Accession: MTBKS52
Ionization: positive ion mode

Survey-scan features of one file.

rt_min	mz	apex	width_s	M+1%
15.49	494.815	2.3e1	8	-
15.49	534.501	1.9e1	6	-
15.49	549.508	1.4e1	7	-
15.49	178.988	1.1e1	5	-
15.49	631.601	1.1e1	4	-
15.49	110.520	7.1e0	5	-
15.49	343.810	5.1e0	5	-
15.50	634.628	3.4e1	11	-
15.50	616.596	2.6e1	4	-
15.50	718.721	6.5e0	5	-
15.51	548.520	3.6e1	17	-
15.51	540.546	3.5e1	3	31
15.51	241.892	2.3e1	4	-
15.51	676.673	1.9e1	5	-
15.51	508.481	1.8e1	6	-
15.51	111.962	9.3e0	5	-
15.51	170.093	5.1e0	3	-
15.52	646.646	2.7e1	3	-
15.52	286.906	2.5e1	6	-
15.52	534.509	2.4e1	4	-
15.52	586.547	1.5e1	5	-
15.52	456.437	8.1e0	4	-
15.53	648.641	3.1e1	4	-
15.53	165.993	3.0e1	16	-
15.53	610.619	2.5e1	4	-
15.53	664.678	1.9e1	4	-
15.53	247.883	1.7e1	5	-
15.53	113.967	1.6e1	6	-
15.53	561.542	2.3e1	6	-
15.53	675.649	8.1e0	4	-
15.53	109.521	7.1e0	11	-
15.54	145.954	3.6e1	9	-
15.54	100.960	2.4e1	7	-
15.54	649.654	1.7e1	4	-
15.54	523.504	1.4e1	4	-
15.54	518.485	1.0e1	5	-
15.54	313.276	9.3e0	4	-
15.55	636.634	2.7e1	5	-
15.55	634.642	2.5e1	5	-
15.55	569.602	1.6e1	3	-
15.55	103.959	1.5e1	10	-
15.55	172.989	8.1e0	3	-
15.55	258.918	6.1e0	3	-
15.56	494.821	1.9e1	3	-
15.56	558.515	1.5e1	4	-
15.57	522.502	3.7e1	5	-
15.57	566.563	3.6e1	7	-
15.57	662.663	2.0e1	6	-
15.57	542.566	1.6e1	9	-
15.57	136.024	1.2e1	11	-
15.58	576.545	3.9e1	7	-
15.58	540.549	3.0e1	4	-
15.58	650.655	2.3e1	6	-
15.58	125.971	1.2e1	4	-
15.58	105.955	8.1e0	3	-
15.59	115.968	3.6e1	13	-
15.59	524.520	3.3e1	23	-
15.60	550.536	3.8e1	5	53
15.60	112.964	7.1e0	5	-
15.61	576.557	3.5e1	6	-
15.61	596.608	2.5e1	5	-
15.61	523.526	1.3e1	5	-
15.61	633.619	1.1e1	4	-
15.61	533.495	9.1e0	4	-
15.62	498.497	2.1e1	5	-
15.62	715.202	1.8e1	3	-
15.62	167.983	1.5e1	4	-
15.62	639.661	1.0e1	5	-
15.63	534.514	2.8e1	5	-
15.63	494.481	2.0e1	5	-
15.63	570.491	1.7e1	6	-
15.63	492.458	1.1e1	8	-
15.63	443.335	1.1e1	4	-
15.63	109.517	8.1e0	7	-
15.64	114.018	1.5e1	3	-
15.64	137.971	1.4e1	7	-
15.64	225.000	1.4e1	7	-
15.64	102.510	1.1e1	10	-
15.65	592.581	3.8e1	15	55
15.65	538.534	3.6e1	5	-
15.65	554.577	3.6e1	6	-
15.65	632.620	2.4e1	3	-
15.65	560.530	2.3e1	10	-
15.65	664.661	2.1e1	3	-
15.65	676.678	1.8e1	5	-
15.65	612.641	1.6e1	6	-
15.65	171.150	8.1e0	6	-
15.65	566.571	3.8e1	13	-
15.65	115.965	2.6e1	3	-
15.65	715.218	2.1e1	2	-
15.65	574.522	1.9e1	5	-
15.65	525.522	1.8e1	6	-
15.65	611.634	1.2e1	6	-
15.65	172.988	1.0e1	4	-
15.66	634.629	3.5e1	5	-
15.66	572.515	2.0e1	5	-
15.66	927.244	1.7e1	5	-
15.66	182.194	1.6e1	16	-
15.66	615.550	1.3e1	2	-
15.66	513.516	1.1e1	5	-
